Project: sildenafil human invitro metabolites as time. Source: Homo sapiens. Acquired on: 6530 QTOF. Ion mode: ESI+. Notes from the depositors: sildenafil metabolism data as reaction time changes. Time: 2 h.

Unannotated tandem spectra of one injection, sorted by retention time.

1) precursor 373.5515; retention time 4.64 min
108.0428 = 0.37 / 109.0418 = 0.04
119.0355 = 0.08 / 122.0591 = 0.04
134.0551 = 0.02 / 136.0611 = 1.00
136.9271 = 0.04 / 137.0595 = 0.11
148.0441 = 0.04 / 158.0567 = 0.03
194.0805 = 0.03 / 204.0569 = 0.05
222.0726 = 0.03 / 302.0398 = 0.03

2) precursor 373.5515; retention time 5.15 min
108.0446 = 0.33 / 118.0621 = 0.03
119.0356 = 0.12 / 120.0450 = 0.04
123.0529 = 0.03 / 136.0607 = 1.00
137.0617 = 0.11 / 148.0752 = 0.03
150.0518 = 0.05 / 152.8959 = 0.03
160.0747 = 0.03 / 176.0707 = 0.04
204.0587 = 0.04 / 302.0408 = 0.03

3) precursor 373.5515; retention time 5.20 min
108.0430 = 0.45 / 109.0432 = 0.05
119.0369 = 0.04 / 120.0404 = 0.09
125.0707 = 0.07 / 130.0626 = 0.03
135.9287 = 0.02 / 136.0606 = 1.00
136.9297 = 0.03 / 137.0637 = 0.13
148.0688 = 0.05 / 149.0641 = 0.03
222.0728 = 0.04 / 240.0825 = 0.03

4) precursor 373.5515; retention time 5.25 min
106.0258 = 0.03 / 108.0452 = 0.28
109.0480 = 0.07 / 109.0814 = 0.03
119.0345 = 0.13 / 123.0529 = 0.04
134.0570 = 0.05 / 136.0619 = 1.00
137.0639 = 0.11 / 158.0559 = 0.04
158.9812 = 0.03 / 176.9921 = 0.04
186.0464 = 0.04 / 302.0366 = 0.03

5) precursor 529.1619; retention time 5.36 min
112.0818 = 0.58 / 136.0587 = 1.00
156.0728 = 0.30 / 157.0234 = 0.25
168.0870 = 0.31 / 252.1090 = 0.27
322.8023 = 0.14 / 350.8024 = 0.26
370.2389 = 0.21 / 392.7232 = 0.23
430.8221 = 0.35 / 434.7771 = 0.18
446.7105 = 0.12 / 447.7616 = 0.12

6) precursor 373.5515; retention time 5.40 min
105.0534 = 0.03 / 108.0436 = 0.39
109.0454 = 0.06 / 115.0531 = 0.03
119.0352 = 0.11 / 123.0511 = 0.03
136.0600 = 1.00 / 136.9300 = 0.04
137.0643 = 0.02 / 151.0677 = 0.03
176.9913 = 0.03 / 204.0661 = 0.04
222.0719 = 0.05 / 230.8635 = 0.02

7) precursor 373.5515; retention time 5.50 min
108.0450 = 0.28 / 119.0324 = 0.04
124.0542 = 0.03 / 131.0618 = 0.05
133.0512 = 0.04 / 136.0607 = 1.00
137.0606 = 0.12 / 148.0361 = 0.04
148.0706 = 0.05 / 178.0749 = 0.03
179.0728 = 0.04 / 187.0545 = 0.03
202.9044 = 0.03 / 210.9562 = 0.03

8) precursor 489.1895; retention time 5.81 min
100.1013 = 0.59 / 102.0572 = 0.21
136.0681 = 0.39 / 143.0719 = 0.23
280.1173 = 0.32 / 281.1089 = 0.72
283.1208 = 0.36 / 297.0909 = 0.48
310.1501 = 0.57 / 311.1509 = 0.21
375.1090 = 0.39 / 392.7659 = 0.19
414.7646 = 0.23 / 473.1964 = 1.00

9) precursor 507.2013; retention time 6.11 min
100.0959 = 0.27 / 136.0450 = 0.28
215.1057 = 0.22 / 267.0816 = 0.34
280.0761 = 0.22 / 283.1262 = 0.22
301.0989 = 0.27 / 310.1375 = 1.00
327.1432 = 0.24 / 328.1548 = 0.50
357.0905 = 0.34 / 391.1227 = 0.24
402.1155 = 0.42 / 420.1182 = 0.59

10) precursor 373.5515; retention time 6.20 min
108.0426 = 0.40 / 109.0465 = 0.04
110.0569 = 0.06 / 119.0315 = 0.09
120.0408 = 0.04 / 127.0694 = 0.05
130.0646 = 0.03 / 136.0607 = 1.00
137.0632 = 0.24 / 177.0721 = 0.06
178.0662 = 0.03 / 222.0771 = 0.03
254.8375 = 0.06 / 292.8391 = 0.03

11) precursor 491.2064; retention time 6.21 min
100.0989 = 1.00 / 110.0681 = 0.13
122.0968 = 0.12 / 157.0808 = 0.10
162.0665 = 0.23 / 193.0053 = 0.10
210.0301 = 0.09 / 254.1516 = 0.10
281.1007 = 0.45 / 285.1269 = 0.09
297.0968 = 0.19 / 309.1386 = 0.18
331.0718 = 0.19 / 352.1646 = 0.16

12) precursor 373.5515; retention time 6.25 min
106.0367 = 0.05 / 108.0439 = 0.61
119.0359 = 0.12 / 119.0817 = 0.04
125.0690 = 0.14 / 130.0621 = 0.07
136.0617 = 1.00 / 137.0662 = 0.10
147.0422 = 0.04 / 148.0367 = 0.05
148.0724 = 0.05 / 172.8641 = 0.06
204.0654 = 0.05 / 256.0289 = 0.03

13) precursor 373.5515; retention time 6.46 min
108.0451 = 0.31 / 109.0469 = 0.12
119.0354 = 0.05 / 130.0658 = 0.03
136.0602 = 1.00 / 137.0639 = 0.04
148.0393 = 0.06 / 149.0392 = 0.03
149.0783 = 0.03 / 151.0784 = 0.03
180.0622 = 0.04 / 204.0624 = 0.03
223.0741 = 0.03 / 280.8862 = 0.03

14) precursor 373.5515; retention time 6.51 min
108.0448 = 0.28 / 109.0461 = 0.05
118.0384 = 0.03 / 119.0361 = 0.19
122.0555 = 0.03 / 123.0520 = 0.05
136.0611 = 1.00 / 137.0631 = 0.15
150.0521 = 0.03 / 160.8928 = 0.03
176.9906 = 0.04 / 232.0775 = 0.04
254.8397 = 0.03 / 258.0298 = 0.04

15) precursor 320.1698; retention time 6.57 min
102.9407 = 0.39 / 108.0410 = 0.26
112.8962 = 0.34 / 118.0745 = 0.34
125.0662 = 0.24 / 144.9142 = 0.28
152.9017 = 0.43 / 155.0876 = 0.25
180.9205 = 0.84 / 182.9107 = 0.30
184.9081 = 0.22 / 202.9102 = 1.00
220.9108 = 0.38 / 222.8593 = 0.25

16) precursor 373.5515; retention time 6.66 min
103.0518 = 0.03 / 106.0656 = 0.05
108.0434 = 0.37 / 117.0553 = 0.05
119.0343 = 0.10 / 120.0399 = 0.04
122.0579 = 0.09 / 130.0591 = 0.04
136.0597 = 1.00 / 137.0640 = 0.10
176.9889 = 0.04 / 204.0604 = 0.06
216.8919 = 0.05 / 264.8653 = 0.05

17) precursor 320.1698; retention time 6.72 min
118.9165 = 0.21 / 124.0766 = 0.12
126.0594 = 0.08 / 138.9793 = 0.10
140.9193 = 0.14 / 181.9143 = 0.11
184.8938 = 0.66 / 188.8979 = 0.21
200.9119 = 0.09 / 202.0966 = 0.13
202.9095 = 1.00 / 209.8437 = 0.19
213.0700 = 0.19 / 232.8573 = 0.38

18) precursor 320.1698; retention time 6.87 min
100.0806 = 0.16 / 101.0574 = 0.29
118.9141 = 0.45 / 125.0537 = 0.15
159.8997 = 0.17 / 161.8955 = 0.50
184.9031 = 0.31 / 202.9073 = 1.00
203.0343 = 0.08 / 214.7961 = 0.09
214.8515 = 0.33 / 220.9203 = 0.22
232.8812 = 0.11 / 274.8386 = 0.10

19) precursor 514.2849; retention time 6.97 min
101.0349 = 0.10 / 117.0500 = 0.04
117.0668 = 0.07 / 127.9683 = 0.11
173.1162 = 0.17 / 219.0673 = 0.11
313.8368 = 0.30 / 331.0873 = 0.10
341.7089 = 0.09 / 377.9245 = 0.05
380.8184 = 0.26 / 394.8951 = 0.24
432.3334 = 0.07 / 499.4126 = 1.00

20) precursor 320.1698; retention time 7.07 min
100.0453 = 0.32 / 103.9537 = 0.21
125.0613 = 0.22 / 132.0740 = 0.37
152.9019 = 0.37 / 178.9742 = 0.20
184.8959 = 0.55 / 185.1190 = 0.18
186.9053 = 0.19 / 202.9076 = 1.00
214.8609 = 0.25 / 220.9198 = 0.47
223.0753 = 0.19 / 257.8288 = 0.22

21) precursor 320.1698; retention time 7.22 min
108.9967 = 0.19 / 118.9127 = 0.46
123.0442 = 0.12 / 125.0605 = 0.19
140.9579 = 0.37 / 150.8960 = 0.18
152.9002 = 0.83 / 184.8995 = 0.38
197.8642 = 0.49 / 198.8864 = 0.48
202.9045 = 1.00 / 204.8627 = 0.32
220.9059 = 0.75 / 231.8511 = 0.29

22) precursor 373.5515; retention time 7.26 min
108.0433 = 0.31 / 109.0472 = 0.08
118.0590 = 0.04 / 119.0359 = 0.16
133.0486 = 0.04 / 136.0603 = 1.00
137.0662 = 0.10 / 139.9272 = 0.03
148.0358 = 0.04 / 158.0603 = 0.05
204.0644 = 0.08 / 222.0699 = 0.04
228.8894 = 0.03 / 284.0304 = 0.04

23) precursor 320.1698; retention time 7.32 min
122.9130 = 0.18 / 125.0542 = 0.73
128.0455 = 0.35 / 130.9482 = 0.52
140.9494 = 0.35 / 140.9829 = 0.16
141.8815 = 0.32 / 159.9015 = 0.22
160.9063 = 0.15 / 162.2037 = 0.20
184.8970 = 0.24 / 202.9076 = 1.00
220.9176 = 0.40 / 222.8418 = 0.17

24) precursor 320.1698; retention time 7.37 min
100.0504 = 0.53 / 101.9215 = 0.17
103.9509 = 0.25 / 134.8840 = 0.28
149.0784 = 0.36 / 152.8976 = 0.19
154.0918 = 0.28 / 157.9736 = 0.15
202.9022 = 0.48 / 202.9413 = 0.17
214.8548 = 1.00 / 220.9139 = 0.16
231.8173 = 0.37 / 260.8562 = 0.42

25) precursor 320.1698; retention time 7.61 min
100.0426 = 0.40 / 120.0378 = 0.34
125.0604 = 0.23 / 126.0646 = 0.32
136.0663 = 0.66 / 136.9314 = 0.26
154.0626 = 0.31 / 160.8916 = 0.23
168.9076 = 0.44 / 172.9315 = 0.26
182.9056 = 0.41 / 184.8868 = 0.24
202.9052 = 1.00 / 212.8611 = 0.20

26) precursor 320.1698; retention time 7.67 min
100.0481 = 0.40 / 102.9412 = 1.00
122.9362 = 0.12 / 136.0571 = 0.18
169.9057 = 0.17 / 176.9176 = 0.19
181.9751 = 0.63 / 184.9080 = 0.13
186.9160 = 0.23 / 198.8889 = 0.68
202.9079 = 0.73 / 246.8867 = 0.21
274.8188 = 0.14 / 277.1770 = 0.09

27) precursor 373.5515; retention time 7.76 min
108.0454 = 0.24 / 109.0413 = 0.06
119.0337 = 0.11 / 120.0335 = 0.02
125.0705 = 0.04 / 130.0609 = 0.04
136.0610 = 1.00 / 137.0653 = 0.07
148.0766 = 0.04 / 157.0728 = 0.03
178.0663 = 0.03 / 180.8680 = 0.02
194.8843 = 0.03 / 320.0496 = 0.03

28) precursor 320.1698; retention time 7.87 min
100.0453 = 0.26 / 112.8984 = 0.28
118.9159 = 0.53 / 136.0702 = 0.19
147.0858 = 0.41 / 152.9024 = 0.39
155.0842 = 0.24 / 162.8266 = 0.19
165.9140 = 0.22 / 171.9110 = 0.40
184.8999 = 1.00 / 200.9151 = 0.22
202.9078 = 0.71 / 214.8576 = 0.25

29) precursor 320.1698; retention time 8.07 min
111.0026 = 0.23 / 121.9509 = 0.18
125.0582 = 0.14 / 127.9184 = 1.00
130.9895 = 0.25 / 136.9330 = 0.37
138.9639 = 0.17 / 140.9467 = 0.16
144.9143 = 0.13 / 172.8592 = 0.14
196.9849 = 0.16 / 202.9054 = 0.72
214.8656 = 0.21 / 215.8596 = 0.15

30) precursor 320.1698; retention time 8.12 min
100.0463 = 0.48 / 101.0408 = 0.61
110.9076 = 0.10 / 125.0604 = 0.22
130.8744 = 0.11 / 144.9071 = 0.40
148.1072 = 0.24 / 150.9511 = 0.13
168.0722 = 0.26 / 168.9048 = 0.19
200.9196 = 0.10 / 200.9836 = 0.16
202.9036 = 1.00 / 232.8834 = 0.27

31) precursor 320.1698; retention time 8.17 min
100.0468 = 0.48 / 108.0830 = 0.10
125.0554 = 0.20 / 136.0579 = 0.12
140.9560 = 0.16 / 150.0605 = 0.12
152.9070 = 0.11 / 159.8940 = 0.28
180.9705 = 0.23 / 202.0272 = 0.11
202.9018 = 1.00 / 204.9049 = 0.13
220.9103 = 0.23 / 244.8779 = 0.11

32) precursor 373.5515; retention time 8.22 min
103.0710 = 0.05 / 106.0236 = 0.09
108.0431 = 0.18 / 116.1064 = 0.06
119.0369 = 0.08 / 131.0520 = 0.05
136.0598 = 1.00 / 137.0639 = 0.11
198.8787 = 0.06 / 204.0643 = 0.07
206.8189 = 0.06 / 216.8932 = 0.12
280.8814 = 0.09 / 303.0475 = 0.05

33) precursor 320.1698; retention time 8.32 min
100.0504 = 0.55 / 103.9598 = 0.43
110.0581 = 0.52 / 121.9503 = 0.32
125.0572 = 0.30 / 136.9181 = 0.54
140.9498 = 0.33 / 171.0672 = 0.38
182.9069 = 0.50 / 202.8466 = 0.46
202.9053 = 1.00 / 215.8686 = 0.32
251.0808 = 0.37 / 256.8322 = 0.28

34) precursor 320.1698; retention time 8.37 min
100.0453 = 0.22 / 104.9318 = 0.11
118.9182 = 0.13 / 121.0626 = 0.22
125.0500 = 0.06 / 134.9014 = 0.12
136.9282 = 0.12 / 200.9228 = 0.13
202.9081 = 1.00 / 212.9048 = 0.10
216.8947 = 0.12 / 220.9152 = 0.24
232.8645 = 0.12 / 290.8441 = 0.09

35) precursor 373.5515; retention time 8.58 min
108.0408 = 0.24 / 116.1036 = 0.09
119.0340 = 0.11 / 122.9848 = 0.10
123.0578 = 0.03 / 130.0585 = 0.03
136.0602 = 1.00 / 136.9260 = 0.06
137.0627 = 0.09 / 154.9059 = 0.05
167.0622 = 0.03 / 198.8870 = 0.05
271.8467 = 0.03 / 284.0155 = 0.04

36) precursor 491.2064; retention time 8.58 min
100.0962 = 1.00 / 114.9837 = 0.30
129.0984 = 0.55 / 169.0564 = 0.28
191.0885 = 0.29 / 257.1183 = 0.24
283.1162 = 0.49 / 294.8349 = 0.37
306.9832 = 0.55 / 310.1320 = 0.45
312.1469 = 0.32 / 331.8531 = 0.28
354.8078 = 0.62 / 402.7780 = 0.42

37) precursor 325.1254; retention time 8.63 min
122.1659 = 0.14 / 140.9218 = 0.27
150.9545 = 0.12 / 163.0966 = 0.12
163.9524 = 0.07 / 180.9112 = 0.12
186.9099 = 0.29 / 192.0668 = 0.11
202.9099 = 1.00 / 220.9243 = 0.14
226.0362 = 0.30 / 227.0369 = 0.09
270.0714 = 0.07 / 316.7430 = 0.05

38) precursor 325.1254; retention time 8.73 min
110.0699 = 0.26 / 118.9184 = 0.24
128.0571 = 0.53 / 132.9609 = 0.21
153.9001 = 0.29 / 154.8668 = 0.24
162.0457 = 0.28 / 178.8914 = 0.33
178.9620 = 0.20 / 192.0732 = 0.20
202.9062 = 1.00 / 220.0893 = 0.18
227.8632 = 0.37 / 244.8725 = 0.36

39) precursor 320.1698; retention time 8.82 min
100.0478 = 0.20 / 103.9612 = 0.09
109.9613 = 0.11 / 125.0590 = 0.52
127.8645 = 0.11 / 142.9423 = 0.21
146.9934 = 0.16 / 147.8975 = 0.15
182.9213 = 0.13 / 184.8941 = 0.22
196.9611 = 0.09 / 202.9079 = 1.00
220.9213 = 0.78 / 256.8343 = 0.13

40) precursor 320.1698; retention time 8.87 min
100.0465 = 1.00 / 103.0580 = 0.25
107.0427 = 0.24 / 123.0685 = 0.29
130.8876 = 0.15 / 140.8894 = 0.24
140.9471 = 0.35 / 146.0935 = 0.08
150.8921 = 0.21 / 201.9164 = 0.54
202.9097 = 0.74 / 220.9174 = 0.29
232.8693 = 0.18 / 257.2945 = 0.09

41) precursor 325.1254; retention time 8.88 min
140.9487 = 0.20 / 147.0311 = 0.57
164.8692 = 0.42 / 172.8619 = 0.26
172.9281 = 0.13 / 172.9733 = 0.12
178.8708 = 0.20 / 186.9162 = 0.12
187.8609 = 0.17 / 188.9067 = 0.35
202.9070 = 1.00 / 214.8543 = 0.35
215.8624 = 0.30 / 220.9163 = 0.46

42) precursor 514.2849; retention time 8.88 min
100.0478 = 1.00 / 117.0555 = 0.57
120.0745 = 0.39 / 131.0286 = 0.46
151.1042 = 0.19 / 170.0565 = 0.30
195.0684 = 0.73 / 249.1075 = 0.25
249.1346 = 0.21 / 262.8639 = 0.22
276.8868 = 0.18 / 311.8237 = 0.27
407.8110 = 0.19 / 437.2011 = 0.23

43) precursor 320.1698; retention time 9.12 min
100.0500 = 1.00 / 105.0694 = 0.26
119.0315 = 0.19 / 140.9044 = 0.26
144.9248 = 0.34 / 146.0257 = 0.18
159.8918 = 0.17 / 178.9555 = 0.20
184.9052 = 0.48 / 187.1074 = 0.37
202.9081 = 0.34 / 220.9144 = 0.57
232.8633 = 0.43 / 292.8482 = 0.19

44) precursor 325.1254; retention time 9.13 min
111.0942 = 0.17 / 127.0553 = 0.78
132.9738 = 0.26 / 134.0534 = 0.64
140.9474 = 0.23 / 172.9158 = 0.20
183.9014 = 0.19 / 202.9081 = 1.00
203.8975 = 0.17 / 220.9139 = 0.35
246.8685 = 0.33 / 256.1043 = 0.28
262.8643 = 0.41 / 264.8947 = 0.21

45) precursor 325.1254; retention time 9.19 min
105.0693 = 0.17 / 106.0727 = 0.14
162.0556 = 0.10 / 169.8657 = 0.19
182.9621 = 0.08 / 183.0542 = 0.09
189.0953 = 0.16 / 202.8984 = 1.00
204.9070 = 0.22 / 214.8503 = 0.30
220.9176 = 0.63 / 222.0943 = 0.30
244.8672 = 0.13 / 264.8839 = 0.15

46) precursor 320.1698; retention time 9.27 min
100.0483 = 0.95 / 120.9968 = 0.16
125.0562 = 0.42 / 135.0792 = 0.52
168.8920 = 0.28 / 184.9025 = 0.26
198.9258 = 0.20 / 202.9057 = 1.00
202.9663 = 0.20 / 212.8660 = 0.44
212.8992 = 0.23 / 220.9135 = 0.27
244.8796 = 0.15 / 276.8316 = 0.24

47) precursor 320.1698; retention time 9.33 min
100.0494 = 0.39 / 114.9988 = 0.07
118.9211 = 0.20 / 128.9411 = 0.16
129.0756 = 0.17 / 151.9608 = 0.20
160.9146 = 0.09 / 182.8979 = 0.08
200.9277 = 0.29 / 202.9082 = 1.00
214.8493 = 0.17 / 220.9188 = 0.10
231.0230 = 0.07 / 258.9166 = 0.16

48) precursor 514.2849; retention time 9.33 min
100.0452 = 1.00 / 125.0706 = 0.39
125.0947 = 0.12 / 171.1074 = 0.09
174.1075 = 0.08 / 260.0418 = 0.38
309.8513 = 0.28 / 336.8268 = 0.24
364.7114 = 0.27 / 370.8121 = 0.08
379.2423 = 0.19 / 416.8229 = 0.28
433.1171 = 0.08 / 490.7880 = 0.22

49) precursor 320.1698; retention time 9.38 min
100.0484 = 0.62 / 108.0410 = 0.24
130.9890 = 0.11 / 132.9149 = 0.10
137.9861 = 0.22 / 143.0118 = 0.10
159.0441 = 0.12 / 162.8808 = 0.16
193.0611 = 0.14 / 202.9086 = 1.00
231.8551 = 0.20 / 240.8580 = 0.18
274.8293 = 0.15 / 287.8231 = 0.09

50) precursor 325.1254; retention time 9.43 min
128.9395 = 0.36 / 129.1050 = 0.26
168.8626 = 0.19 / 174.9609 = 0.43
184.9072 = 0.24 / 187.8684 = 0.19
192.0883 = 0.53 / 197.8672 = 0.21
199.1249 = 0.45 / 202.9041 = 1.00
214.8599 = 0.73 / 220.9268 = 0.42
222.8618 = 0.30 / 251.0485 = 0.23

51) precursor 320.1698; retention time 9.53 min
100.0477 = 0.91 / 101.0501 = 0.08
109.0235 = 0.52 / 125.0567 = 0.32
136.9154 = 0.32 / 141.8943 = 0.08
142.9521 = 0.14 / 158.8654 = 0.33
159.8956 = 0.17 / 174.8772 = 0.11
189.0654 = 0.20 / 201.8274 = 0.11
202.9042 = 1.00 / 222.1503 = 0.16

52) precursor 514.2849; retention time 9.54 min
107.0518 = 0.21 / 117.0570 = 0.42
119.0893 = 0.21 / 129.1017 = 1.00
220.8869 = 0.25 / 253.8126 = 0.14
255.1041 = 0.28 / 296.9772 = 0.15
317.8764 = 0.27 / 335.2585 = 0.40
363.8158 = 0.17 / 367.4116 = 0.18
376.1015 = 0.13 / 392.9170 = 0.20

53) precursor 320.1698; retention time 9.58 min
100.0494 = 1.00 / 102.0516 = 0.36
103.9374 = 0.09 / 116.0040 = 0.13
125.0624 = 0.12 / 126.0636 = 0.18
136.9269 = 0.20 / 141.8802 = 0.10
158.8650 = 0.40 / 171.0651 = 0.17
190.8809 = 0.16 / 200.9217 = 0.14
202.8996 = 0.27 / 220.9219 = 0.11

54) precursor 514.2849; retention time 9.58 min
100.0498 = 1.00 / 101.0466 = 0.30
107.0928 = 0.07 / 125.0714 = 0.24
129.8507 = 0.07 / 153.0522 = 0.12
158.9002 = 0.09 / 167.9158 = 0.06
236.0672 = 0.46 / 270.0212 = 0.24
348.7790 = 0.40 / 348.8419 = 0.62
366.0200 = 0.06 / 420.2318 = 0.11

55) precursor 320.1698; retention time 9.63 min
100.0490 = 1.00 / 125.0592 = 0.60
134.8879 = 0.16 / 159.8997 = 0.18
165.0516 = 0.09 / 182.9119 = 0.23
182.9589 = 0.10 / 185.0046 = 0.13
186.9148 = 0.74 / 200.9403 = 0.11
202.9081 = 0.73 / 220.9176 = 0.12
242.8652 = 0.38 / 256.8239 = 0.30

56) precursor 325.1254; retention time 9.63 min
132.9695 = 0.40 / 133.1064 = 0.05
150.9586 = 0.12 / 153.9285 = 0.12
196.1060 = 0.10 / 202.9113 = 1.00
202.9836 = 0.04 / 213.8747 = 0.13
220.9134 = 0.20 / 226.2802 = 0.04
233.9478 = 0.04 / 244.8734 = 0.37
246.7892 = 0.04 / 317.1201 = 0.04

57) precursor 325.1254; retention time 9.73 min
107.0876 = 0.23 / 133.0611 = 0.25
163.0398 = 0.14 / 166.9590 = 0.27
172.9329 = 0.26 / 174.8350 = 0.13
176.8817 = 1.00 / 177.0723 = 0.14
178.0772 = 0.24 / 202.9022 = 0.46
220.9326 = 0.44 / 222.9198 = 0.31
224.0429 = 0.39 / 238.8646 = 0.32

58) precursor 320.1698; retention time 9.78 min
100.0439 = 1.00 / 104.0446 = 0.24
107.0840 = 0.21 / 117.0248 = 0.28
133.0956 = 0.19 / 159.0170 = 0.27
161.8976 = 0.19 / 168.8968 = 0.28
182.9102 = 0.38 / 186.9088 = 0.28
198.8844 = 0.31 / 198.9250 = 0.21
200.9197 = 0.24 / 202.9120 = 0.74

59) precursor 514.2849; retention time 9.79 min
100.0508 = 1.00 / 136.0574 = 0.85
183.1296 = 0.16 / 185.1046 = 0.15
220.8900 = 0.28 / 249.8784 = 0.25
270.2133 = 0.17 / 295.9807 = 0.31
341.0504 = 0.69 / 372.7616 = 0.77
374.0729 = 0.24 / 434.6924 = 0.19
500.9138 = 0.44 / 501.0090 = 0.16

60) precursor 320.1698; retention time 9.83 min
100.0460 = 1.00 / 116.9461 = 0.08
134.8950 = 0.08 / 140.9331 = 0.10
152.9077 = 0.19 / 159.9007 = 0.11
161.8935 = 0.11 / 172.9287 = 0.13
184.0497 = 0.11 / 194.9300 = 0.05
202.9110 = 0.62 / 220.7966 = 0.14
229.8749 = 0.20 / 304.1566 = 0.06

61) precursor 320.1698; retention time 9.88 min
100.0475 = 1.00 / 101.0447 = 0.29
125.0543 = 0.17 / 140.9536 = 0.07
159.8924 = 0.20 / 169.0127 = 0.23
172.8668 = 0.15 / 172.9493 = 0.14
172.9715 = 0.10 / 182.9050 = 0.24
184.9023 = 0.06 / 200.9254 = 0.18
202.9106 = 0.19 / 220.9182 = 0.14

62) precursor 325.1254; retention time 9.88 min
118.9402 = 0.24 / 122.9401 = 0.07
126.8755 = 0.16 / 136.0557 = 0.21
171.8568 = 0.09 / 183.0954 = 0.08
184.8948 = 0.05 / 202.9068 = 1.00
203.1087 = 0.07 / 220.9370 = 0.08
224.1081 = 0.14 / 224.1582 = 0.06
244.8550 = 0.10 / 279.1911 = 0.05

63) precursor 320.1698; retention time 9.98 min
100.0448 = 1.00 / 102.0514 = 0.31
125.0667 = 0.08 / 148.9153 = 0.17
159.9165 = 0.11 / 171.0641 = 0.11
183.9909 = 0.12 / 184.9029 = 0.40
195.0395 = 0.18 / 198.8914 = 0.18
202.9087 = 0.28 / 208.8522 = 0.09
214.8527 = 0.19 / 215.1235 = 0.16

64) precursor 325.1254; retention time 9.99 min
110.0928 = 0.18 / 112.1044 = 0.16
115.0570 = 0.05 / 131.0431 = 0.21
152.9027 = 0.14 / 184.8885 = 0.07
190.9449 = 0.08 / 192.8787 = 0.04
201.9145 = 0.05 / 202.9075 = 1.00
202.9938 = 0.04 / 220.9252 = 0.25
244.8692 = 0.19 / 291.8204 = 0.05

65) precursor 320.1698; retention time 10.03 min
100.0464 = 1.00 / 101.0432 = 0.07
122.9429 = 0.09 / 125.0665 = 0.15
135.0792 = 0.06 / 140.9502 = 0.15
141.8676 = 0.08 / 145.0294 = 0.08
173.0204 = 0.06 / 197.1461 = 0.13
200.9240 = 0.05 / 202.9080 = 0.12
213.8628 = 0.05 / 220.9198 = 0.13

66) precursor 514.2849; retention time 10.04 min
100.0460 = 1.00 / 113.0599 = 0.33
117.0508 = 0.26 / 157.1082 = 0.12
212.0443 = 0.46 / 306.8382 = 0.14
357.7360 = 0.21 / 362.1311 = 0.12
368.8223 = 0.43 / 384.1179 = 0.20
385.1613 = 0.12 / 393.3641 = 0.19
429.1707 = 0.27 / 487.2384 = 0.88

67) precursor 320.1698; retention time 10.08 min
100.0464 = 1.00 / 123.0806 = 0.13
130.9820 = 0.09 / 136.0589 = 0.20
137.0196 = 0.13 / 171.0584 = 0.18
181.0662 = 0.10 / 183.8720 = 0.14
184.8985 = 0.06 / 191.0815 = 0.07
202.9030 = 0.39 / 215.8726 = 0.15
220.9094 = 0.07 / 231.8672 = 0.07

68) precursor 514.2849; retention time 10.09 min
100.0486 = 1.00 / 108.0409 = 0.17
116.0707 = 0.54 / 120.0776 = 0.06
203.0654 = 0.25 / 232.0202 = 0.07
253.1236 = 0.09 / 262.7607 = 0.20
337.2417 = 0.19 / 338.2201 = 0.07
365.7575 = 0.06 / 382.2016 = 0.07
407.0621 = 0.09 / 438.4868 = 0.12

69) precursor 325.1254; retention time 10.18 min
109.1058 = 0.15 / 116.9741 = 0.15
118.0371 = 0.38 / 128.9595 = 0.35
161.1045 = 0.19 / 184.9044 = 0.08
200.7920 = 0.05 / 202.9095 = 1.00
204.9013 = 0.11 / 220.9333 = 0.18
242.3029 = 0.07 / 246.8750 = 0.05
255.0480 = 0.09 / 264.8755 = 0.06

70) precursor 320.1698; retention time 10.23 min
100.0480 = 1.00 / 100.0914 = 0.06
101.8954 = 0.09 / 134.8918 = 0.19
147.9956 = 0.24 / 153.9079 = 0.11
159.8989 = 0.50 / 171.0498 = 0.22
198.8940 = 0.10 / 202.9097 = 0.42
217.0338 = 0.13 / 222.0377 = 0.06
255.8239 = 0.14 / 262.8920 = 0.22

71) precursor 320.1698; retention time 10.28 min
100.0425 = 0.81 / 101.0606 = 0.41
101.0913 = 0.18 / 129.0740 = 0.13
152.9080 = 0.18 / 154.9036 = 0.14
168.7957 = 0.35 / 192.9074 = 0.32
198.0566 = 0.12 / 202.9026 = 1.00
220.9174 = 0.13 / 243.2084 = 0.08
255.0288 = 0.21 / 260.8688 = 0.18

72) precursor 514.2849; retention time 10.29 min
101.0481 = 0.73 / 111.0737 = 0.47
117.0546 = 1.00 / 124.0510 = 0.42
124.0761 = 0.20 / 126.0562 = 0.14
138.0459 = 0.49 / 155.0794 = 0.28
204.0585 = 0.91 / 334.7917 = 0.20
371.7643 = 0.16 / 398.7946 = 0.22
414.8298 = 0.15 / 466.7589 = 0.58

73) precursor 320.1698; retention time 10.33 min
100.0471 = 1.00 / 101.0498 = 0.10
118.9124 = 0.32 / 122.9329 = 0.10
128.9502 = 0.11 / 148.9264 = 0.20
155.0740 = 0.08 / 183.8973 = 0.08
184.8977 = 0.31 / 188.9097 = 0.14
202.9096 = 0.13 / 206.8250 = 0.31
213.8480 = 0.13 / 295.2156 = 0.10

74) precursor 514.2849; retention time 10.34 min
100.0462 = 1.00 / 161.0942 = 0.15
185.0879 = 0.22 / 189.0737 = 0.22
196.1530 = 0.09 / 197.8625 = 0.29
210.9430 = 0.14 / 214.9068 = 0.06
223.1412 = 0.24 / 338.7981 = 0.17
424.7194 = 0.18 / 445.5051 = 0.10
462.0023 = 0.08 / 498.2847 = 0.27

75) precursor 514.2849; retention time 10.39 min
100.0450 = 0.47 / 110.0686 = 0.41
113.0770 = 0.14 / 117.0521 = 1.00
139.0352 = 0.09 / 141.0455 = 0.09
143.0672 = 0.28 / 264.8893 = 0.20
272.8424 = 0.25 / 284.0136 = 0.21
288.0610 = 0.17 / 294.7391 = 0.27
296.1878 = 0.14 / 453.4172 = 0.22

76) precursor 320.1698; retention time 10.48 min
100.0480 = 1.00 / 108.9642 = 0.04
125.0663 = 0.10 / 141.9809 = 0.09
149.0935 = 0.06 / 159.9167 = 0.05
162.9201 = 0.18 / 164.0611 = 0.13
172.8618 = 0.09 / 184.9058 = 0.08
184.9313 = 0.06 / 202.9070 = 0.49
220.9225 = 0.18 / 290.0735 = 0.10

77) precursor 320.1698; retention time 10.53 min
100.0459 = 1.00 / 100.8876 = 0.09
101.0537 = 0.09 / 114.9810 = 0.14
128.9435 = 0.19 / 158.9991 = 0.13
170.0721 = 0.32 / 171.0670 = 0.45
172.9388 = 0.09 / 200.9246 = 0.17
202.9059 = 0.57 / 215.8678 = 0.10
220.9169 = 0.18 / 280.8220 = 0.26

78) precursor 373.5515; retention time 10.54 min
108.0426 = 0.39 / 120.0782 = 0.10
122.0547 = 0.09 / 136.0618 = 1.00
136.9271 = 0.13 / 137.0702 = 0.07
150.0551 = 0.11 / 180.8674 = 0.06
185.0392 = 0.07 / 198.0161 = 0.13
226.8493 = 0.05 / 237.8554 = 0.08
312.0466 = 0.07 / 320.0442 = 0.07

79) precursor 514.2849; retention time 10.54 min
100.0461 = 1.00 / 139.0340 = 0.21
141.9410 = 0.03 / 174.0466 = 0.03
176.9919 = 0.07 / 199.7978 = 0.03
204.0997 = 0.10 / 258.9131 = 0.03
265.1856 = 0.19 / 283.7034 = 0.50
329.8352 = 0.31 / 355.1030 = 0.19
450.6776 = 0.03 / 461.1629 = 0.05

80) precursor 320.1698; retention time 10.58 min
100.0455 = 0.60 / 100.0895 = 0.14
101.0469 = 0.22 / 111.0508 = 0.14
118.9188 = 0.64 / 128.9879 = 0.14
142.9092 = 0.31 / 168.0898 = 0.06
171.0443 = 0.07 / 178.8712 = 0.22
202.9052 = 1.00 / 203.9155 = 0.09
214.8664 = 0.09 / 247.1795 = 0.17

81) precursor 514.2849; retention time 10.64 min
100.0497 = 1.00 / 118.0601 = 0.05
137.0592 = 0.10 / 157.0615 = 0.20
171.1044 = 0.17 / 208.0044 = 0.09
221.0883 = 0.10 / 271.0809 = 0.13
350.7887 = 0.07 / 376.7713 = 0.20
407.1644 = 0.08 / 418.1915 = 0.05
423.4164 = 0.05 / 456.1999 = 0.09

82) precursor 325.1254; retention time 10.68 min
117.0700 = 0.29 / 117.1009 = 0.15
162.9915 = 0.26 / 165.0963 = 0.22
171.8605 = 0.43 / 171.9026 = 0.10
184.8900 = 0.33 / 202.9134 = 1.00
204.0275 = 0.09 / 208.2605 = 0.07
220.9240 = 0.93 / 221.1089 = 0.10
264.1931 = 0.72 / 264.8711 = 0.12

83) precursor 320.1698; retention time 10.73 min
100.0486 = 1.00 / 100.1299 = 0.14
104.9403 = 0.07 / 106.0704 = 0.34
134.8868 = 0.08 / 140.9204 = 0.12
140.9584 = 0.13 / 142.0753 = 0.15
159.0616 = 0.13 / 180.9127 = 0.10
182.9084 = 0.11 / 184.8934 = 0.18
202.9106 = 0.57 / 220.9234 = 0.20

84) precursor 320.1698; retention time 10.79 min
100.0454 = 0.83 / 100.0859 = 0.08
101.0610 = 0.13 / 138.9814 = 0.12
152.9045 = 0.21 / 170.0923 = 0.29
182.9028 = 0.45 / 184.8759 = 0.13
185.0780 = 0.11 / 193.8328 = 0.07
198.8891 = 0.28 / 201.1137 = 0.07
202.9039 = 1.00 / 260.8568 = 0.09

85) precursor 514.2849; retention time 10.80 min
100.0472 = 1.00 / 101.0432 = 0.44
117.0531 = 0.35 / 120.0850 = 0.17
140.0671 = 0.21 / 149.0794 = 0.15
185.0705 = 0.31 / 210.1276 = 0.20
210.1580 = 0.17 / 220.9059 = 0.21
231.1108 = 0.26 / 249.1133 = 0.21
329.8254 = 0.40 / 373.7679 = 0.27

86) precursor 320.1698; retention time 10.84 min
100.0479 = 1.00 / 142.9581 = 0.24
143.0134 = 0.16 / 152.9025 = 0.27
154.9663 = 0.35 / 158.9009 = 0.36
158.9394 = 0.11 / 174.1236 = 0.11
190.8788 = 0.07 / 197.8545 = 0.31
202.9003 = 0.24 / 205.8588 = 0.17
220.9161 = 0.65 / 260.8622 = 0.08

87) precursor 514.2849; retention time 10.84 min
100.0484 = 1.00 / 215.0592 = 0.13
221.9919 = 0.13 / 225.0045 = 0.13
225.0354 = 0.07 / 236.0538 = 0.05
236.1251 = 0.12 / 292.9882 = 0.11
317.1520 = 0.05 / 318.8774 = 0.15
334.9314 = 0.28 / 350.7624 = 0.19
382.7756 = 0.20 / 397.8334 = 0.06

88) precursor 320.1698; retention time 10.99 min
100.0422 = 0.34 / 100.0886 = 0.12
100.9303 = 0.20 / 120.9891 = 0.13
136.9306 = 0.27 / 152.9693 = 0.35
161.8978 = 0.14 / 170.8836 = 0.17
172.9561 = 0.12 / 184.8919 = 0.47
201.1795 = 0.36 / 202.9026 = 1.00
235.8255 = 0.18 / 240.8534 = 0.37

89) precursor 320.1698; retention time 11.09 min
100.0478 = 1.00 / 101.0599 = 0.45
107.0791 = 0.47 / 125.0659 = 0.37
136.9261 = 0.34 / 150.9050 = 0.27
162.9714 = 0.45 / 189.0141 = 0.56
202.9140 = 0.55 / 214.8572 = 0.48
220.9101 = 0.26 / 240.8355 = 0.30
244.8862 = 0.80 / 256.8278 = 0.32

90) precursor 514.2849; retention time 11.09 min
100.0435 = 0.62 / 110.0675 = 0.16
117.0540 = 1.00 / 117.1071 = 0.06
151.0817 = 0.10 / 172.1049 = 0.18
256.0747 = 0.08 / 312.8861 = 0.10
312.9337 = 0.06 / 361.7453 = 0.43
370.7881 = 0.17 / 381.0107 = 0.06
409.8405 = 0.12 / 434.7428 = 0.20

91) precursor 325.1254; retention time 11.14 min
136.0632 = 0.06 / 138.9714 = 0.05
152.0037 = 0.09 / 162.9049 = 0.10
184.8933 = 0.35 / 185.0923 = 0.14
197.0939 = 0.07 / 202.9062 = 1.00
209.8563 = 0.15 / 220.9199 = 0.58
233.8820 = 0.16 / 280.8970 = 0.11
285.2202 = 0.06 / 295.1976 = 0.07
